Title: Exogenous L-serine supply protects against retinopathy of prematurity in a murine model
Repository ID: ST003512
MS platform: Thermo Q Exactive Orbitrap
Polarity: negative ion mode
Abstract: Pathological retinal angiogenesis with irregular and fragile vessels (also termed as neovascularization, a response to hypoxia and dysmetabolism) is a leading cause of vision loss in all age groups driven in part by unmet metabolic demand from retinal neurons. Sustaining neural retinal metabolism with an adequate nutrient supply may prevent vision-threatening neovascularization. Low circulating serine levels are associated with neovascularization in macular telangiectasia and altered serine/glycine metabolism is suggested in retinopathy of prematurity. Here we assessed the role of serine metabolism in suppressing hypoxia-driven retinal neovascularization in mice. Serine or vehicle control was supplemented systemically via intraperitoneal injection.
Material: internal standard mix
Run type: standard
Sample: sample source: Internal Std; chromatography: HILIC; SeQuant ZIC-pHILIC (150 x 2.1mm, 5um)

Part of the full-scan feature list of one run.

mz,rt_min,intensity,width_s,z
341.1948,12.33,1.7e4,29,-
435.1250,12.33,1.6e4,13,-
265.1470,12.33,1.6e4,41,-
372.8569,12.33,1.5e4,13,-
285.0193,12.33,1.3e4,13,-
408.8782,12.33,1.3e4,14,-
274.9053,12.33,1.1e4,20,-
136.9608,12.33,9.9e3,37,-
214.9383,12.33,9.5e3,22,-
190.0344,12.33,7.4e3,14,-
192.9184,12.33,7.3e3,15,-
426.8886,12.33,6.6e3,10,-
338.8865,12.33,6.5e3,15,-
270.9339,12.33,6.3e3,11,-
175.9452,12.35,4.2e4,34,-
235.9122,12.35,4.1e4,21,1
139.0057,12.35,2.4e4,39,-
246.9491,12.35,2.1e4,13,-
82.9529,12.35,2.0e4,290,-
106.0595,12.35,1.7e4,48,-
176.9498,12.35,1.6e4,18,-
396.8532,12.35,1.3e4,13,-
95.9749,12.35,8.7e3,25,-
158.0081,12.35,7.2e3,6,-
223.0449,12.35,6.4e3,20,-
354.8716,12.35,6.2e3,19,-
176.9423,12.38,3.1e4,32,-
115.0289,12.38,1.3e4,13,-
117.0192,12.38,1.3e4,8,-
323.1677,12.38,7.3e3,51,-
198.9820,12.40,2.8e4,36,-
96.9413,12.40,2.2e4,10,-
336.8869,12.40,2.2e4,32,-
96.9507,12.40,1.9e4,11,-
78.9450,12.40,1.9e4,10,-
207.0109,12.40,1.4e4,47,-
289.0321,12.40,1.1e4,14,-
224.8766,12.40,7.9e3,45,-
341.2055,12.40,7.0e3,59,-
187.0725,12.40,6.5e3,41,-
434.8632,12.43,1.3e4,26,-
152.9257,12.43,1.2e4,33,-
372.8344,12.43,1.0e4,29,-
402.9940,12.43,9.4e3,14,-
313.1745,12.43,8.7e3,23,-
183.0103,12.43,8.6e3,29,-
238.9094,12.43,7.7e3,34,-
216.9174,12.43,6.9e3,19,-
129.0908,12.43,6.9e3,8,-
315.8785,12.45,3.5e4,26,1
392.8566,12.45,2.4e4,26,-
330.8785,12.45,1.2e4,26,-
172.0503,12.45,7.4e3,27,-
79.0289,12.45,7.0e3,28,-
450.8369,12.45,6.2e3,18,-
246.9671,12.47,1.1e4,11,-
118.9973,12.49,3.6e4,37,-
198.9166,12.49,3.0e4,32,-
256.9093,12.49,2.5e4,26,-
232.9013,12.49,1.6e4,32,-
454.8124,12.49,1.6e4,23,-
238.8985,12.49,1.5e4,23,-
515.1531,12.49,1.1e4,20,-
275.8712,12.49,1.1e4,26,-
476.8192,12.49,9.6e3,14,-
78.3642,12.49,7.7e3,27,-
396.8425,12.49,7.3e3,24,-
356.8344,12.49,6.6e3,26,-
266.9571,12.49,6.3e3,9,-
158.9240,12.52,4.0e4,25,-
437.1758,12.52,3.3e4,25,1
278.9487,12.52,2.6e4,25,-
237.9012,12.52,2.4e4,23,-
474.8119,12.52,2.3e4,19,-
168.9894,12.52,2.0e4,16,-
512.8220,12.52,1.7e4,18,-
352.8893,12.52,1.6e4,22,-
487.1219,12.52,1.5e4,27,-
436.8015,12.52,1.3e4,22,-
534.8041,12.52,1.2e4,22,-
297.8680,12.52,1.1e4,23,-
376.8348,12.52,1.1e4,15,-
185.9010,12.52,7.6e3,23,-
178.9389,12.52,7.1e3,22,-
534.7782,12.52,6.8e3,12,-
294.9049,12.52,6.8e3,27,-
293.1784,12.52,6.3e3,37,-
156.9349,12.54,3.4e4,30,-
414.8450,12.54,3.3e4,16,-
412.8813,12.54,2.6e4,25,-
178.8829,12.54,2.3e4,26,-
256.9164,12.54,1.8e4,25,-
395.1289,12.54,1.7e4,23,-
303.0824,12.54,1.7e4,11,-
332.8897,12.54,1.4e4,26,-
338.9155,12.54,1.2e4,25,-
118.9921,12.54,9.5e3,40,-
401.0498,12.54,7.9e3,9,-
285.0720,12.54,7.3e3,7,-
298.8654,12.54,6.9e3,23,-
432.8555,12.54,6.8e3,8,-
154.0608,12.56,3.6e4,27,-
94.9626,12.56,2.2e4,26,-
238.9058,12.56,9.2e3,22,-
178.0608,12.56,8.9e3,37,-
390.8995,12.56,7.0e3,13,-
88.4659,12.56,6.3e3,41,-
123.0550,12.58,3.9e4,52,-
108.0190,12.58,3.6e4,9,-
107.0238,12.58,2.4e4,16,-
106.0198,12.58,2.1e4,40,-
138.0659,12.58,2.0e4,9,-
225.0883,12.58,1.9e4,8,-
174.0772,12.58,1.3e4,8,-
117.0194,12.58,1.3e4,12,-
241.0832,12.58,1.1e4,8,-
107.0150,12.58,8.6e3,56,-
108.0320,12.58,7.4e3,44,-
316.8759,12.61,2.4e4,27,-
501.1372,12.61,1.5e4,26,-
496.7938,12.61,1.2e4,24,-
118.9502,12.61,1.2e4,40,-
395.8449,12.61,1.0e4,20,-
132.0383,12.61,9.5e3,25,-
182.0460,12.61,9.5e3,12,-
88.4659,12.61,7.6e3,22,-
532.8404,12.61,7.0e3,22,-
261.0494,12.61,6.8e3,22,-
137.0455,12.61,6.2e3,16,-
96.9857,12.63,3.4e4,8,-
454.8375,12.63,2.9e4,26,-
96.9512,12.63,2.8e4,11,-
78.9704,12.63,2.7e4,14,-
78.9454,12.63,2.3e4,14,-
436.8269,12.63,1.4e4,24,-
197.8937,12.63,1.2e4,27,-
96.9506,12.67,3.1e4,12,-
174.9039,12.67,8.9e3,26,-
206.0181,12.67,8.6e3,7,-
196.9495,12.70,8.6e3,22,-
191.0184,12.72,2.7e4,40,-
362.0497,12.72,1.2e4,14,-
331.9003,12.72,9.0e3,9,-
439.0848,12.72,6.5e3,14,-
96.9851,12.74,2.4e4,12,-
94.9958,12.74,2.3e4,27,-
77.0272,12.74,1.8e4,9,-
434.8125,12.74,1.2e4,25,-
352.8488,12.74,9.2e3,29,-
267.0713,12.74,6.6e3,9,-
309.1521,12.74,6.2e3,41,-
276.8943,12.76,3.9e4,36,-
165.0391,12.76,3.3e4,19,-
209.0291,12.76,2.3e4,22,-
416.8274,12.76,1.4e4,29,-
186.9636,12.76,8.5e3,15,-
232.9235,12.76,7.8e3,11,-
352.8604,12.76,7.3e3,30,-
155.9455,12.76,6.8e3,8,-
354.8714,12.76,6.2e3,7,-
228.9200,12.79,2.2e4,20,-
195.9046,12.79,2.2e4,128,-
214.9382,12.79,8.1e3,8,-
350.8992,12.79,7.4e3,23,-
337.0337,12.79,7.3e3,11,-
439.0755,12.79,6.8e3,15,-
330.8914,12.81,1.1e4,15,-
272.9220,12.81,8.1e3,12,-
349.9009,12.81,8.0e3,12,-
232.8921,12.81,8.0e3,26,-
272.9135,12.83,3.9e4,8,-
314.8696,12.83,3.2e4,14,-
332.8802,12.83,2.7e4,11,-
356.9891,12.83,1.1e4,11,-
84.4585,12.83,1.0e4,18,-
255.9021,12.83,9.2e3,16,-
334.8692,12.86,1.6e4,15,-
223.0725,12.86,1.3e4,11,-
174.8937,12.86,1.2e4,11,-
409.1350,12.86,8.7e3,6,-
69.8989,12.86,7.8e3,11,-
123.0299,12.86,6.2e3,23,-
134.9145,12.88,1.8e4,19,-
275.0875,12.88,1.8e4,7,-
330.8502,12.88,1.4e4,14,-
78.3640,12.88,1.3e4,10,-
216.8290,12.88,8.2e3,23,-
87.2982,12.88,7.8e3,16,-
115.5471,12.88,7.7e3,15,-
69.8987,12.88,7.6e3,35,-
356.8417,12.88,7.5e3,12,-
138.0295,12.88,6.6e3,50,-
189.0768,12.90,3.9e4,19,-
144.0553,12.90,3.7e4,8,-
202.0722,12.90,3.3e4,7,-
187.0613,12.90,3.2e4,10,-
160.0503,12.90,3.1e4,7,-
158.0457,12.90,3.1e4,8,-
156.0553,12.90,2.7e4,6,-
89.0133,12.90,2.7e4,6,-
